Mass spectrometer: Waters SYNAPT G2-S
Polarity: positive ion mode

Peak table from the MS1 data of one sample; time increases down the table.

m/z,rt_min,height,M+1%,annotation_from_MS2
118.065,3.40,4.0e3,-,
300.087,3.40,4.0e3,-,
427.155,3.40,3.4e3,21,
120.081,3.40,3.0e3,-,
273.167,3.40,2.9e3,-,
146.060,3.40,2.7e3,-,
272.185,3.46,3.2e4,-,
330.226,3.46,2.0e4,16,
483.146,3.46,9.8e3,-,
267.121,3.46,8.6e3,-,
473.197,3.46,7.4e3,-,
287.146,3.46,3.4e3,13,
213.112,3.46,3.0e3,-,
307.114,3.46,2.3e3,-,
385.146,3.54,1.5e4,20,
284.185,3.54,6.2e3,-,
165.091,3.54,5.9e3,-,
239.139,3.54,4.5e3,-,
209.115,3.54,3.1e3,-,
203.070,3.54,2.5e3,-,
221.078,3.60,8.6e3,-,
135.044,3.60,7.4e3,12,
181.086,3.60,6.8e3,-,
135.080,3.60,3.9e3,-,
381.116,3.60,3.5e3,-,
429.185,3.60,3.1e3,26,
469.176,3.60,2.5e3,-,
462.231,3.67,1.1e4,24,
281.147,3.67,8.7e3,-,
407.093,3.67,6.7e3,-,
415.098,3.67,5.5e3,-,
225.110,3.67,4.6e3,-,
209.080,3.67,3.9e3,-,
447.196,3.67,2.8e3,-,
171.081,3.67,2.7e3,-,
375.105,3.67,2.2e3,-,
170.060,3.73,1.9e5,-,
332.242,3.73,1.9e4,-,
337.089,3.73,1.2e4,-,
115.054,3.73,8.2e3,-,
391.098,3.73,2.6e3,-,
349.088,3.81,4.4e4,-,
151.075,3.81,8.4e3,-,
199.021,3.81,7.3e3,-,
304.157,3.81,5.1e3,-,
173.058,3.81,3.2e3,-,
483.145,3.87,1.9e4,22,
302.195,3.87,1.2e4,16,
267.121,3.87,1.0e4,-,
130.065,3.87,9.8e3,-,
359.130,3.87,6.9e3,-,
207.102,3.87,4.8e3,-,
307.114,3.87,3.0e3,-,
249.111,3.87,2.7e3,-,
497.125,3.87,2.2e3,-,
316.211,3.93,2.6e3,-,
477.135,3.93,2.2e3,-,
131.049,4.01,7.6e4,-,
103.054,4.01,4.6e4,-,
449.140,4.01,2.8e4,-,
415.099,4.01,9.2e3,-,
233.117,4.01,6.8e3,-,
425.142,4.01,5.5e3,24,
118.065,4.01,5.4e3,-,
137.060,4.01,3.4e3,-,
251.126,4.01,3.4e3,-,
481.129,4.01,3.4e3,-,
407.132,4.01,2.2e3,31,
185.115,4.06,7.4e3,-,
171.080,4.06,3.0e3,-,
113.964,4.06,2.3e3,-,
197.081,4.28,1.0e4,-,
281.099,4.28,4.2e3,-,
265.105,4.28,3.9e3,12,
239.139,4.34,2.1e4,-,C12H19N2O3+
397.146,4.39,2.4e3,-,
130.065,4.47,1.2e5,-,
176.071,4.47,3.1e4,-,
167.107,4.47,3.2e3,-,
185.116,4.47,2.6e3,-,
409.146,4.47,2.5e3,-,
149.096,4.47,2.2e3,-,
293.147,4.53,4.4e5,12,
271.165,4.53,2.3e5,13,
130.050,4.53,4.7e4,-,
254.139,4.53,2.9e4,-,
147.077,4.53,2.4e4,-,
129.066,4.53,2.4e4,-,
315.129,4.53,1.9e4,-,
125.096,4.53,1.7e4,-,
519.218,4.53,1.7e4,-,
303.195,4.53,1.0e4,-,
285.184,4.53,8.0e3,-,
328.211,4.53,7.9e3,-,
280.087,4.53,7.8e3,29,
253.154,4.53,7.0e3,-,
142.123,4.53,6.8e3,-,
265.122,4.53,4.4e3,-,
369.151,4.61,5.9e4,16,
311.148,4.61,6.5e3,-,
223.073,4.61,4.0e3,-,
253.141,4.61,3.4e3,-,
135.117,4.61,3.0e3,-,
107.086,4.61,2.4e3,-,
371.167,4.67,3.6e3,-,
285.184,4.80,3.3e4,-,C19H25O2+
239.179,4.80,8.0e3,-,
303.194,4.80,5.1e3,-,
267.174,4.80,3.1e3,-,
229.122,4.80,2.5e3,-,
183.117,4.80,2.3e3,-,
354.227,4.80,2.3e3,-,
369.151,4.86,2.1e4,-,
286.201,4.86,6.0e3,18,
333.130,4.86,2.3e3,-,
165.091,5.08,2.5e3,-,
330.227,5.13,6.9e4,-,
151.075,5.13,4.2e3,-,
457.202,5.13,2.2e3,-,
267.120,5.21,8.4e3,15,
195.912,5.21,3.4e3,-,
450.174,5.32,1.9e4,-,C22H28NO9+
137.988,5.46,3.1e3,-,
271.205,5.46,2.9e3,-,
233.078,5.46,2.8e3,-,
286.201,5.54,1.3e6,13,
227.128,5.54,4.3e4,-,
249.109,5.54,8.9e3,-,
308.183,5.54,8.8e3,-,
463.156,5.67,2.2e4,21,
330.227,5.67,2.2e4,-,
151.076,5.67,9.3e3,-,
247.132,5.67,3.9e3,-,C15H19O3+
374.252,5.79,7.1e3,-,
286.201,5.87,7.0e4,16,
328.211,5.87,1.7e4,-,
130.050,5.87,1.2e4,-,
227.127,5.87,3.2e3,-,
295.151,5.87,2.2e3,-,
267.121,5.93,2.2e4,-,
207.101,5.93,5.0e3,-,
387.161,5.93,4.1e3,-,
129.068,5.93,3.5e3,-,
125.096,5.93,3.2e3,-,
165.054,5.93,2.6e3,-,
201.129,5.93,2.4e3,-,
519.218,6.01,2.8e5,-,C25H36NaO10+
303.195,6.01,1.4e5,-,C19H27O3+
285.184,6.01,8.9e4,-,
199.148,6.01,1.0e4,-,
159.117,6.01,8.8e3,-,
343.187,6.01,8.1e3,-,
372.237,6.01,6.8e3,-,
143.086,6.01,5.7e3,-,
295.205,6.01,5.5e3,-,
128.062,6.01,5.3e3,-,
141.070,6.01,4.9e3,-,
117.070,6.01,4.9e3,-,
211.148,6.01,4.5e3,-,
157.101,6.01,4.4e3,-,
269.136,6.01,4.2e3,-,
183.117,6.01,3.9e3,-,
185.132,6.01,2.7e3,-,
155.085,6.01,2.6e3,-,
115.055,6.01,2.5e3,-,
330.227,6.07,9.0e4,27,
165.091,6.07,1.4e4,-,
469.203,6.07,1.3e4,-,
341.120,6.07,1.3e4,-,
298.201,6.07,4.9e3,-,
463.156,6.07,4.1e3,17,
478.173,6.07,3.8e3,-,
293.135,6.07,3.8e3,-,
180.102,6.07,3.4e3,-,
235.131,6.07,2.2e3,-,
435.197,6.15,5.0e3,-,
430.293,6.15,4.3e3,-,
329.173,6.15,4.0e3,-,
204.087,6.15,3.1e3,-,
401.177,6.15,2.4e3,-,
299.166,6.15,2.3e3,-,
501.229,6.15,2.3e3,-,
229.086,6.21,1.3e5,-,
347.221,6.21,1.2e5,-,
563.244,6.21,6.1e4,-,
329.211,6.21,5.5e4,-,
247.094,6.21,1.4e4,-,
455.187,6.21,1.0e4,26,
431.187,6.21,9.3e3,-,
317.210,6.21,9.3e3,-,
324.180,6.21,8.6e3,-,
299.200,6.21,8.6e3,-,
411.161,6.21,7.1e3,24,
189.090,6.21,5.8e3,-,
207.101,6.21,5.4e3,-,
385.146,6.21,5.4e3,-,
269.189,6.21,4.9e3,-,
314.220,6.21,4.7e3,-,
249.111,6.21,4.5e3,-,
161.096,6.21,4.5e3,-,
